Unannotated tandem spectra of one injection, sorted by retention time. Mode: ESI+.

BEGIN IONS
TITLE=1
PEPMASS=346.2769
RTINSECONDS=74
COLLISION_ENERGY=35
75.0257 62
77.8807 22
93.0362 100
117.0726 36
140.1510 20
173.8383 18
304.2290 99
310.6971 25
339.0524 22
END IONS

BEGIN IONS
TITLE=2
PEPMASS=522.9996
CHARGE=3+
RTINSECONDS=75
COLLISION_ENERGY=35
133.0854 67
173.4492 22
173.4551 64
173.4641 100
177.1114 29
221.1373 46
298.8315 20
329.4243 21
374.8608 22
859.3206 21
1032.9486 18
1049.4197 21
1164.5006 22
1198.7223 21
END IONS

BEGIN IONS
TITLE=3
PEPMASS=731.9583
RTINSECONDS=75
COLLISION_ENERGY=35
89.0598 100
105.1230 18
133.0864 50
169.7885 18
172.8130 16
177.1120 38
463.4400 19
527.1516 17
678.2241 21
END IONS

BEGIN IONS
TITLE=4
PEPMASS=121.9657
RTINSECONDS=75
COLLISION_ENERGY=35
93.0569 100
112.9383 96
END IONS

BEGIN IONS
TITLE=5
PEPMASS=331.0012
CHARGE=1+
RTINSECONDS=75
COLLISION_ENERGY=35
76.7777 9
76.9627 10
98.9837 100
147.3375 11
147.3472 14
147.3583 15
147.3657 15
147.3761 9
173.4608 21
188.6019 9
194.1669 9
226.6948 9
END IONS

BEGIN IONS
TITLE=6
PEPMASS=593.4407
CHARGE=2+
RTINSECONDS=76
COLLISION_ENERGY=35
133.0851 69
147.3469 51
147.3574 100
147.3661 68
147.3756 53
173.4599 94
177.1108 54
280.9432 50
285.8593 49
445.8528 48
538.3232 52
654.3237 48
913.1201 52
1087.7241 60
END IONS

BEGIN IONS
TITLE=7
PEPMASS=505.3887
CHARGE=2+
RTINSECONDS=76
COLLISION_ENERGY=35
133.0852 59
135.0893 20
164.7034 18
172.6942 19
173.4565 100
173.4658 47
178.5535 18
212.2694 20
227.6398 21
304.8944 21
318.6972 22
362.7234 25
604.0330 23
722.2025 22
END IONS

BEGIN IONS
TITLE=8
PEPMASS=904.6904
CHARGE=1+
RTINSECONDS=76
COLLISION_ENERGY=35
107.8931 58
133.0853 94
242.2175 88
297.1283 98
387.0766 92
553.6157 95
646.2249 100
END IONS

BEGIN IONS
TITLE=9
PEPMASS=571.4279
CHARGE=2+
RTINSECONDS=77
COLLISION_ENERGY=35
133.0853 86
173.4569 100
173.4662 27
177.1117 35
214.7530 14
221.1381 20
221.2419 13
283.1748 17
301.2023 14
312.3092 14
417.9888 16
563.9154 24
677.6361 15
949.7112 15
END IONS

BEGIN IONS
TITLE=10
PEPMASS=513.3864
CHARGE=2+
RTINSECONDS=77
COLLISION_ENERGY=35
133.0850 99
147.3253 46
147.3342 45
147.3434 48
147.3540 85
147.3638 85
147.3741 52
173.4586 100
177.1116 56
225.0781 51
306.7886 51
459.3169 49
552.6766 53
652.2054 50
END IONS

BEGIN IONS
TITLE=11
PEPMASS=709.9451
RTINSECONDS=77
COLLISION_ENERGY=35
87.0440 28
89.0599 100
133.0864 71
177.1124 33
201.9932 16
221.1391 25
384.1468 18
412.0737 16
439.2052 16
496.2717 44
551.3325 17
552.3327 20
608.3941 25
664.4626 44
END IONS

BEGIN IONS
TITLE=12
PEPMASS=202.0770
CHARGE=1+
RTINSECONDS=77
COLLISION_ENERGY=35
58.5579 3
60.9524 3
65.3494 3
70.4278 3
72.7154 3
82.3966 4
87.8005 3
91.6942 3
138.4273 3
153.8482 3
173.4552 13
173.4649 14
202.0770 100
END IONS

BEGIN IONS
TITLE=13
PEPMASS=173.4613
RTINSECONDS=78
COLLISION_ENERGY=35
61.0800 92
74.1059 95
74.9577 94
106.9661 100
153.9704 96
END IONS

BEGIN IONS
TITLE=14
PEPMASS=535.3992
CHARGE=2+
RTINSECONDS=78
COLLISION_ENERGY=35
133.0852 100
147.3474 44
147.3570 65
147.3668 51
147.3753 44
173.4566 50
173.4637 41
199.1240 39
471.7970 40
491.4308 37
683.6558 37
793.9029 37
836.8679 38
975.5040 37
END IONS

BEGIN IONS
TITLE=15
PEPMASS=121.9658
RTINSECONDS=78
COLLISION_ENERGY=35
55.0072 83
94.0645 100
103.0532 81
116.8545 87
120.1109 87
END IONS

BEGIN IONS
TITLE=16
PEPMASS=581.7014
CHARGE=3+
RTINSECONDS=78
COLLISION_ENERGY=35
151.4299 9
151.7244 9
173.4569 100
173.4661 32
177.1111 19
182.9020 11
281.2951 15
282.2783 21
338.9286 13
398.1801 15
509.7404 13
1225.6978 15
1617.7803 17
END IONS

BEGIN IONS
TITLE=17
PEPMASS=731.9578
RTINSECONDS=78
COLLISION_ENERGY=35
82.9574 20
89.0599 100
96.9021 19
133.0864 70
175.2008 19
177.1127 29
311.0148 19
414.2621 20
441.9349 26
534.2455 23
579.6989 22
END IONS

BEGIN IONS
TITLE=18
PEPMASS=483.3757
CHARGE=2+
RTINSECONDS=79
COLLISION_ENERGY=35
126.9550 26
133.0857 66
173.4615 100
177.1115 63
199.8529 33
212.9064 32
231.9234 36
243.7274 28
267.5365 31
314.9600 31
318.4089 31
340.2100 39
544.8425 31
846.8243 33
END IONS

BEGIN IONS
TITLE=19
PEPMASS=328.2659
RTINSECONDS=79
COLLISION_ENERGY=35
75.0258 39
89.0592 32
93.0362 64
98.9837 100
117.0725 39
124.9352 18
173.1855 18
188.1259 18
253.9813 21
283.1741 23
304.2292 28
END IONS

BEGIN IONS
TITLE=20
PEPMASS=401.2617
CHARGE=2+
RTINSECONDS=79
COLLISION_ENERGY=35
89.0593 83
133.0853 75
147.3388 55
147.3486 71
147.3584 97
147.3681 60
147.3772 69
173.4559 100
173.4641 91
177.1120 54
197.6540 53
199.1244 53
255.3429 59
363.2284 59
END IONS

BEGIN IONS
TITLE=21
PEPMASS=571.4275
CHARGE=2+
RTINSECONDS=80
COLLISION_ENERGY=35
133.0852 62
149.1714 9
173.4604 100
177.1112 22
199.1245 10
213.8096 10
221.1382 13
243.8744 9
297.7495 11
422.7183 10
424.7366 10
428.7618 15
554.9041 11
716.5548 12
END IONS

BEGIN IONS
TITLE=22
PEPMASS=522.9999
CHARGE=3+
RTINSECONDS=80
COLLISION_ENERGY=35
133.0853 40
166.3984 11
166.4070 11
173.4622 100
177.1114 25
177.3136 11
283.1763 11
334.5404 12
625.8156 16
833.3868 14
836.4274 13
965.1837 15
1056.6268 13
1153.1588 14
END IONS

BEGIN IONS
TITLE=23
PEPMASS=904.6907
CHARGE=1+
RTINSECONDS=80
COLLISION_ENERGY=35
95.8860 45
109.8674 51
117.9015 49
153.9247 70
261.2350 78
306.7137 80
402.8892 100
410.8526 80
603.3560 87
682.8733 92
742.5920 85
END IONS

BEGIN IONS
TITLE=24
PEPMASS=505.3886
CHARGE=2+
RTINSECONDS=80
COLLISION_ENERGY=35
133.0852 98
173.4562 100
173.4657 51
177.1115 31
187.4293 13
221.1376 25
265.1637 14
362.2224 25
362.7235 23
469.8065 15
535.2217 15
571.0662 15
635.3815 17
725.4094 16
END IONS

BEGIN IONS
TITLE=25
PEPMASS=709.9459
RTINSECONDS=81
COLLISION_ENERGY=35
87.0440 20
89.0599 100
133.0863 59
175.0960 21
177.1121 25
229.0457 18
241.2678 19
384.1461 19
470.8516 18
495.2703 37
496.2723 67
552.3340 41
608.3959 41
664.4614 58
END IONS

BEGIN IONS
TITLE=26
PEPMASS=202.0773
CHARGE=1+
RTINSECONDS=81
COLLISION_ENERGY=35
67.0259 3
76.1000 4
91.9008 3
99.9438 3
127.8488 3
128.0555 3
130.0614 3
182.1171 3
202.0769 100
END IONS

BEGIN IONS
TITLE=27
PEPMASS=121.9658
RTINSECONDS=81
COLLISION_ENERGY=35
50.9518 48
55.9899 79
81.0825 59
84.9328 64
93.0569 86
94.0647 100
110.1119 47
END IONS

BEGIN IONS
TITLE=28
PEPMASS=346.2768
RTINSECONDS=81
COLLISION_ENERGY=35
64.8823 12
71.0563 13
75.0257 37
80.0373 14
93.0362 100
102.9080 10
111.0955 12
111.8699 14
116.0518 21
117.0724 25
291.9253 12
304.2294 67
END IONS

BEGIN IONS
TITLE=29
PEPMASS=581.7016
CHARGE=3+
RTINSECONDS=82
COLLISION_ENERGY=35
173.4551 100
173.4649 94
177.1112 28
200.6733 15
262.4471 17
282.2790 34
316.4261 17
317.7044 17
537.5330 56
795.0004 20
911.2617 22
939.6148 18
1407.1594 20
1728.7502 20
END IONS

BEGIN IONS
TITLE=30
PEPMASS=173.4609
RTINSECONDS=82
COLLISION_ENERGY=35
61.5292 18
70.6918 18
94.0116 16
94.7510 19
103.9043 18
104.6125 20
104.6162 20
104.6762 19
112.9309 19
173.4574 100
END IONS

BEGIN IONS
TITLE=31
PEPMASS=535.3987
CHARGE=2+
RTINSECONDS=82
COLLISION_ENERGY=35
103.0465 7
133.0852 34
173.4561 100
173.4655 55
182.6154 11
235.7477 12
239.4283 11
254.3378 13
302.3608 12
454.4939 13
476.3824 12
477.9166 14
END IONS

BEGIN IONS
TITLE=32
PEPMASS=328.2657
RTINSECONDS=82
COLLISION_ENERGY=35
75.0258 32
89.0593 40
93.0362 91
98.9836 100
117.0725 24
124.8893 20
171.9853 25
259.8106 24
264.0797 20
305.1425 20
END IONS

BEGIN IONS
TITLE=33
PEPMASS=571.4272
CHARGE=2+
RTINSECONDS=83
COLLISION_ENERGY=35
133.0852 100
134.0883 21
160.2782 18
173.4554 84
173.4649 71
177.1118 35
180.9048 20
315.9715 20
319.4077 17
341.3401 23
413.3769 17
563.4204 21
1104.2169 21
1116.5914 21
END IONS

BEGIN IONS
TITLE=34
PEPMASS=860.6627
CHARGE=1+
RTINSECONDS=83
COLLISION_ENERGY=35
118.9249 55
133.0854 96
146.1683 50
159.8776 54
168.8662 63
262.9684 67
275.0774 73
331.1488 69
386.3663 74
473.0545 70
566.6422 100
703.8539 76
730.7559 78
740.1428 81
END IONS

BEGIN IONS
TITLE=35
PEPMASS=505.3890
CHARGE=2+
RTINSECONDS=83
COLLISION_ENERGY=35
133.0852 36
173.4530 15
173.4624 100
177.1112 18
199.1252 10
221.1370 12
302.2785 7
318.0244 8
333.3580 8
362.2219 15
362.6436 8
591.3553 10
912.5628 8
914.7172 8
END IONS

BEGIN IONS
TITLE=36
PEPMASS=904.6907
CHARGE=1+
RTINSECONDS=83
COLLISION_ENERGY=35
95.9554 39
121.9521 47
133.0854 77
137.8713 65
177.1114 76
225.1971 70
264.1461 65
418.4923 71
457.8978 83
472.2593 67
477.8024 68
518.7603 67
765.0433 75
840.7262 100
END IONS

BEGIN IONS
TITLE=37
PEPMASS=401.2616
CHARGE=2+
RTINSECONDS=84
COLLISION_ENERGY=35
89.0592 28
100.1409 9
114.5087 10
116.2416 10
116.5673 11
117.6635 10
121.6008 10
128.7262 10
133.0854 20
160.8851 12
173.4568 100
173.4660 37
241.6691 16
337.1346 18
END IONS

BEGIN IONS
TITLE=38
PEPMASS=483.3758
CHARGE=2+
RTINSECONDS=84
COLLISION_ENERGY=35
133.0853 100
147.3397 33
147.3482 42
147.3580 48
147.3673 36
147.3764 33
147.3853 30
173.4607 66
272.6053 32
283.1743 53
340.2076 31
362.3153 32
364.8127 28
772.1945 32
END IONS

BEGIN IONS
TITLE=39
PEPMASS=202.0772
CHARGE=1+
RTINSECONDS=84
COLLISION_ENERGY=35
69.4141 3
77.0736 3
80.2704 2
80.5451 3
88.1859 3
106.4235 3
122.5624 3
163.7096 3
173.4591 31
202.0768 100
END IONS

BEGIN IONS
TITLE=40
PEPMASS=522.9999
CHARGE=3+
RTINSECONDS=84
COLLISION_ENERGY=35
133.0853 83
172.9583 15
173.4558 100
173.4655 59
173.4971 16
177.1116 39
185.6243 16
191.6728 15
221.1374 20
396.5438 16
513.7480 17
544.8472 19
949.0112 21
1535.3585 20
END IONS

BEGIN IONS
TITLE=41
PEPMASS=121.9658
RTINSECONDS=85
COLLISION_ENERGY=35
54.9313 58
72.9754 69
80.0492 62
92.0066 59
93.0568 100
END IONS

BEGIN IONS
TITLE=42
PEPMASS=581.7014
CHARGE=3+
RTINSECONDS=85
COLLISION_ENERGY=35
150.7596 7
155.4205 8
162.9830 7
171.2904 6
173.4595 100
177.1111 9
228.1970 6
282.2781 12
310.9505 6
329.2790 8
409.1931 7
537.5311 17
851.5807 9
1591.3643 8
END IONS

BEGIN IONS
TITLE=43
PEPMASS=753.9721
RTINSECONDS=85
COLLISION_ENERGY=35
87.0437 33
89.0592 100
133.0852 96
160.2060 33
177.1111 63
185.2205 39
190.2094 45
237.8338 43
339.7337 41
376.1647 42
397.2438 45
545.9171 44
584.8038 45
622.6601 48
END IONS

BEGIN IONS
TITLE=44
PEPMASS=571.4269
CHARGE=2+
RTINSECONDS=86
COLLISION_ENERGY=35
122.6015 7
133.0852 34
173.4610 100
177.1111 15
178.1148 7
178.9767 7
184.9196 6
196.2095 7
214.0463 7
218.1615 7
218.9348 6
486.0460 9
494.2502 9
692.0571 9
END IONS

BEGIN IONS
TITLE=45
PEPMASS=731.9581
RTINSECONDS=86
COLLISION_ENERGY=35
89.0599 100
133.0863 71
177.1121 21
287.1791 16
341.8644 16
447.2563 16
591.4085 20
629.2964 19
630.0687 14
END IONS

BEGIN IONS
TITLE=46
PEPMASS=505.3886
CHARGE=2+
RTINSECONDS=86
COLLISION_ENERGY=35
133.0853 100
136.0830 16
169.4303 14
173.4620 43
177.1115 60
199.1241 20
243.1503 17
265.1494 13
305.6636 16
362.2213 38
529.4997 16
564.3563 18
772.6191 17
895.9685 16
END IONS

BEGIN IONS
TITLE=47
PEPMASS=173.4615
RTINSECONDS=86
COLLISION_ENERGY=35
66.6220 20
67.5506 20
114.4293 22
173.4581 100
END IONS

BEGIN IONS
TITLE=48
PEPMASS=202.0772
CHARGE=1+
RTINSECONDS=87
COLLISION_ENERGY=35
113.0578 4
113.1246 3
157.9872 4
184.1466 4
202.0770 100
END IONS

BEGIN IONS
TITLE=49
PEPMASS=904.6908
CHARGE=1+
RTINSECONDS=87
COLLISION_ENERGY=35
133.0854 100
148.1353 47
207.2108 54
267.7434 61
273.7941 56
435.3104 58
888.6668 88
END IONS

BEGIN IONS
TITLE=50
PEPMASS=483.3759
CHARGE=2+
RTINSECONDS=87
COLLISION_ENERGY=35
133.0852 27
173.4571 100
173.4661 20
177.1119 17
192.4414 12
254.3729 14
257.7426 13
268.4702 13
283.1747 13
325.3266 12
558.5535 15
623.2312 13
659.5780 13
684.6566 12
END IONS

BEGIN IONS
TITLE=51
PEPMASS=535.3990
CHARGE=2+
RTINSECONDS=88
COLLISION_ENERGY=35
132.4324 7
133.0852 31
135.2494 8
173.4578 100
173.4670 21
176.2912 9
177.1114 13
186.3994 9
189.0517 9
221.1373 11
231.6765 9
351.4087 9
842.1696 11
871.1566 11
END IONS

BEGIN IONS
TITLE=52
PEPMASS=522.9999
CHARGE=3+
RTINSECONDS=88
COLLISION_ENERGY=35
133.0853 48
166.4774 13
167.2135 12
172.7762 12
173.4524 20
173.4621 100
177.1115 26
221.1376 13
242.5212 12
347.0191 12
407.8595 15
456.9995 12
563.6740 12
1331.0984 13
END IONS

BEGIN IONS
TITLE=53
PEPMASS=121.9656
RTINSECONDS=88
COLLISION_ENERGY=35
53.0278 49
59.0106 51
76.1100 44
93.0568 65
94.0647 100
110.9956 46
END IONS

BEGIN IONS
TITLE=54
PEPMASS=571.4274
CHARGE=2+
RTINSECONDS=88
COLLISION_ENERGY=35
133.0852 100
159.3869 16
173.4589 52
177.1114 61
185.5567 16
198.5713 18
199.1244 20
221.1370 31
320.7368 18
563.4167 28
583.1308 17
602.2131 19
845.3919 20
855.0706 17
END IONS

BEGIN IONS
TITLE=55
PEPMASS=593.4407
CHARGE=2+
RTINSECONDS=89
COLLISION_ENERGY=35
133.0850 73
147.3328 56
147.3507 97
147.3601 100
147.3693 84
147.3784 67
147.3865 64
173.4617 89
177.1110 57
216.9643 57
260.6786 59
465.8863 57
512.3371 64
684.6971 56
END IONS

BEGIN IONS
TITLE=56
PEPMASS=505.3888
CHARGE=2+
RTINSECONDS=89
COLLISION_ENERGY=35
133.0851 20
173.4526 17
173.4614 100
177.1117 13
191.4660 8
212.6527 8
215.1315 8
241.7045 8
335.6351 9
490.4970 9
556.6653 8
696.5697 10
763.4452 8
775.3724 9
END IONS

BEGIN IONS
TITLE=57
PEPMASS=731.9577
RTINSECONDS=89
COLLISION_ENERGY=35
89.0599 100
110.0146 19
133.0809 22
133.0864 75
146.1225 18
177.1116 36
200.0170 22
344.9392 19
355.7866 25
389.7590 21
479.2401 19
495.1114 18
503.7883 17
END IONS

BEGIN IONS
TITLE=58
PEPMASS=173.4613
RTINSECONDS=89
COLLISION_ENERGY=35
52.0153 92
55.0239 97
55.0278 98
59.0165 88
63.9501 100
67.0384 92
END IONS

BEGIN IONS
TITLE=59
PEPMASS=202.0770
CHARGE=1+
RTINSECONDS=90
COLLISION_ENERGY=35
59.9080 3
68.1673 3
74.2247 3
136.0053 3
173.4613 16
191.3984 3
193.5547 3
202.0770 100
END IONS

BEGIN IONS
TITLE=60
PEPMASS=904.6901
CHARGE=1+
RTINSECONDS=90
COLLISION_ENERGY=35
98.0578 55
109.9937 70
159.0700 72
236.2987 98
415.2737 100
443.3865 93
865.5847 98
END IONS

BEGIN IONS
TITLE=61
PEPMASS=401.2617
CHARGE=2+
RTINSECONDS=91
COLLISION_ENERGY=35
89.0592 24
133.0857 23
143.8840 20
172.8952 19
173.4544 59
173.4635 100
248.9690 21
267.2639 19
279.6421 19
289.8689 19
315.8674 19
425.8577 24
474.2432 23
517.4891 23
END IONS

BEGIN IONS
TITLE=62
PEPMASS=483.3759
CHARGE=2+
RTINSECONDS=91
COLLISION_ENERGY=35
133.0851 100
151.8794 30
173.4574 72
173.4646 33
237.7623 36
259.8482 35
277.9976 37
284.1776 38
309.4837 32
366.9449 37
424.2022 41
458.8897 34
487.2652 35
720.2327 36
END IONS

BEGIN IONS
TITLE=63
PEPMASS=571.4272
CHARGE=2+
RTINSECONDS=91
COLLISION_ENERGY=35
117.8086 7
121.8836 8
133.0853 30
173.4602 100
177.1110 18
184.7624 9
190.0720 7
196.3320 7
243.8565 7
499.6248 9
544.1721 10
630.5359 9
845.8026 10
1005.3922 9
END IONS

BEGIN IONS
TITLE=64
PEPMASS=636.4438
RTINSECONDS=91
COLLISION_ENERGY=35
87.0436 58
89.0592 100
133.0853 64
323.9579 30
418.8729 31
END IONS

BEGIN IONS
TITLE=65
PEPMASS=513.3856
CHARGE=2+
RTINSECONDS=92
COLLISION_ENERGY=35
133.0853 82
147.2948 41
147.3293 35
147.3378 42
147.3479 66
147.3569 84
147.3663 62
149.7070 35
173.4592 100
206.5690 41
288.4138 43
362.2541 46
435.9108 55
814.5812 47
END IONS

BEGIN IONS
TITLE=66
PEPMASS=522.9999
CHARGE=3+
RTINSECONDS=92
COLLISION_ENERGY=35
133.0851 40
158.0061 12
173.4565 100
173.4658 42
177.1111 30
206.9626 13
221.1381 15
247.4745 14
252.7172 12
283.1736 14
345.1151 12
476.4627 15
876.3323 15
1027.8929 18
END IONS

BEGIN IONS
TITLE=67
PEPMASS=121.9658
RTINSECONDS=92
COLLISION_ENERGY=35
72.9371 72
80.0491 84
93.0568 100
94.0648 90
END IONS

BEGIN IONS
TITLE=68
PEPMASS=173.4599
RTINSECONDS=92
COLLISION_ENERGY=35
54.9628 84
63.9679 96
88.8781 100
127.1400 84
137.0603 90
152.8910 90
155.0083 98
END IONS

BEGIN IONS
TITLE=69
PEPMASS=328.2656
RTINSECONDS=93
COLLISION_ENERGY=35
67.0922 15
75.0257 31
80.8792 14
89.0591 18
93.0361 74
98.9837 100
102.0994 16
106.8871 16
117.0724 23
120.8849 17
182.2326 16
215.0182 15
END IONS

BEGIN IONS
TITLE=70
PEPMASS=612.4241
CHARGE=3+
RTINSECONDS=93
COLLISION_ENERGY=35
154.6921 13
158.5382 12
169.5403 12
173.4596 100
265.7476 13
359.8205 15
365.0748 14
595.4764 39
796.9663 15
845.1596 15
END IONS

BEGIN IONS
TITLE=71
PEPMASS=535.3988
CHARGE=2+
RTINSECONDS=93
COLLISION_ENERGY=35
110.1474 18
133.0854 58
173.4549 89
173.4647 100
177.1117 41
204.6176 22
354.5047 23
377.9100 22
417.7519 22
426.4344 23
438.1375 22
472.0275 24
770.5930 23
834.4849 22
END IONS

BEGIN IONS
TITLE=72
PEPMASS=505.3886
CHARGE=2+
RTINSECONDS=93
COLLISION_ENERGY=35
133.0852 93
145.3600 42
147.3370 49
147.3461 50
147.3548 91
147.3638 89
147.3740 58
147.3815 59
173.4612 100
177.1113 63
230.4451 48
325.5705 50
716.6939 51
786.4240 63
END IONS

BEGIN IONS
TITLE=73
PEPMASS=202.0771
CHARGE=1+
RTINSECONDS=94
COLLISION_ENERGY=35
52.1044 3
56.6436 3
59.2035 3
63.5115 3
69.4139 3
80.6929 3
87.8155 4
144.5686 3
146.6619 3
173.4462 5
173.4537 8
173.4609 20
173.4675 7
202.0768 100
END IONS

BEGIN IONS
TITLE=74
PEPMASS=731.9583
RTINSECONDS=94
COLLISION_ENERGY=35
87.0441 55
89.0599 96
90.0635 28
133.0862 100
177.1127 44
180.9562 23
256.3136 29
279.1046 26
303.2120 24
440.7565 26
533.3672 30
533.5445 26
565.9799 26
END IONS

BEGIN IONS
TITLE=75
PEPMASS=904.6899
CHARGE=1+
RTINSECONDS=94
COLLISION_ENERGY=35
110.9089 36
132.9788 45
133.0856 66
149.9572 53
169.1844 49
206.1332 59
230.7560 59
250.2659 57
289.9137 59
637.6360 76
772.5314 74
888.6664 100
END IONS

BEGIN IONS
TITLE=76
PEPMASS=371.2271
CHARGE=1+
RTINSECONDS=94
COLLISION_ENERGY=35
89.0592 100
104.0078 31
160.2081 33
268.2626 46
354.7599 33
END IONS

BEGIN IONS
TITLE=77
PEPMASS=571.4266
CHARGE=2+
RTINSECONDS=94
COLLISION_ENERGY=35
133.0852 86
145.4634 17
151.0555 15
173.4545 60
173.4641 100
177.1115 28
191.2083 16
196.3365 18
199.6258 36
236.4122 19
380.1870 21
587.0021 21
657.0571 22
960.3137 23
END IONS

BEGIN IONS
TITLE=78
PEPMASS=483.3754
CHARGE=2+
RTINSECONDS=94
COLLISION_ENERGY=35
133.0852 44
148.2826 10
148.7567 12
153.8281 10
156.7088 11
173.4538 21
173.4624 100
177.1117 24
199.1245 17
211.4068 12
259.5273 10
284.1765 13
391.6590 13
394.4395 13
END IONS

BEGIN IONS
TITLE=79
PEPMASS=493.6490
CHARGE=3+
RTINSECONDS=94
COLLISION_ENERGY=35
133.0852 68
173.4554 100
173.4651 95
177.1118 22
194.4243 18
199.1236 30
221.1378 28
233.8202 20
471.7918 23
518.1031 25
521.8372 19
774.5444 24
902.4893 24
1001.6108 25
END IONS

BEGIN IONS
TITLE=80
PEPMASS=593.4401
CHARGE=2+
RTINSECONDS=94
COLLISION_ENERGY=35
133.0852 100
147.3389 43
147.3487 60
147.3579 78
147.3666 44
147.3768 42
173.4555 40
173.4630 81
290.8393 43
301.5385 38
456.9933 41
596.6323 39
939.2905 51
1105.8185 42
END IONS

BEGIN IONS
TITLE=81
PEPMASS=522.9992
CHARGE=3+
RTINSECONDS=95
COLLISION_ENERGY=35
133.0852 86
143.3929 15
162.0329 18
166.0999 17
173.4549 100
173.4646 93
177.1113 25
198.3307 17
235.3973 18
235.5520 18
254.6743 18
270.5786 19
271.5057 19
281.7208 18
END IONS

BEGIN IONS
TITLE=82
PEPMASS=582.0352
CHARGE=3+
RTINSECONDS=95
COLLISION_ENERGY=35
153.0547 9
162.0227 9
173.4575 100
174.3589 9
177.1115 13
177.7009 10
194.6960 11
243.2396 11
469.5990 13
560.2700 11
734.2760 14
972.6713 12
1354.2043 13
1472.6249 13
END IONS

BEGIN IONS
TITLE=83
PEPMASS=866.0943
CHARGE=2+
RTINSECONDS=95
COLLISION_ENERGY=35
147.0825 24
148.9121 25
173.4608 100
178.2838 25
181.1936 28
197.8958 27
230.3232 29
261.9228 29
267.0954 30
385.0769 28
438.2861 31
506.0886 34
565.9449 32
595.0005 33
END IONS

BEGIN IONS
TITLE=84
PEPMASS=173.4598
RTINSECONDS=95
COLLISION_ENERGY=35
72.9324 99
73.9444 80
89.0000 96
101.8513 90
138.8709 100
END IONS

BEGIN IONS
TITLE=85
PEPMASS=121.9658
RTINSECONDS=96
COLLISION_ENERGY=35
75.0304 62
79.0538 73
94.0645 100
100.9334 76
113.1203 70
END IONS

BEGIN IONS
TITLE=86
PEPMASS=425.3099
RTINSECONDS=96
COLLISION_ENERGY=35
75.4925 11
97.3213 10
97.7804 13
99.5442 11
110.4646 11
126.0521 11
133.1881 11
166.2845 12
173.4619 100
299.3270 12
331.6032 12
END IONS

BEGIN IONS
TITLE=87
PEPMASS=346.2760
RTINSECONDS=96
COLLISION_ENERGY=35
63.9696 20
75.0257 49
81.1072 20
93.0362 69
98.0500 16
117.0725 48
122.1031 21
171.0476 20
304.2290 100
309.1670 20
END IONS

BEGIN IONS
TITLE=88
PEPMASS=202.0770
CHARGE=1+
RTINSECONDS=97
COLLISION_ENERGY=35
52.1792 3
58.0678 3
59.5258 3
104.6518 3
134.7900 3
173.4548 20
173.4644 23
181.5135 3
202.0769 100
END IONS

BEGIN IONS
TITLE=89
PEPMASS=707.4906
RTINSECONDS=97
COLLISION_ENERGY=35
216.9666 30
232.1272 30
289.3479 28
383.1436 37
439.2046 42
481.4669 26
490.1981 32
495.2701 100
496.2716 79
552.3344 51
608.3948 58
646.2847 28
664.4615 90
END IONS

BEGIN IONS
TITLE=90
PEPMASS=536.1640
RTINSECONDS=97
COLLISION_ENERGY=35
73.0464 5
91.0568 12
149.0441 17
167.0546 18
223.0626 4
225.0419 6
239.0939 8
281.0501 16
283.0293 8
299.0605 100
344.9755 18
359.0276 8
415.0359 20
503.1065 16
END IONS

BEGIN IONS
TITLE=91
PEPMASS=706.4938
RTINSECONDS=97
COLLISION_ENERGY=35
92.1175 8
191.0198 8
283.2628 10
327.0794 20
370.1896 9
383.1432 40
393.7397 7
439.2056 43
495.2688 100
497.0531 7
551.3308 40
607.3930 70
663.4564 85
689.7079 9
END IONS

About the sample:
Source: Homo sapiens
Acquired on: Obitrap ID-X Tribrid
Method: HILIC, positive ESI, metabolomics
Material: tibial bone
Time: 872 days post-mortem
Decomposition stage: Skeletonised
Clinical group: deceased body donor
Data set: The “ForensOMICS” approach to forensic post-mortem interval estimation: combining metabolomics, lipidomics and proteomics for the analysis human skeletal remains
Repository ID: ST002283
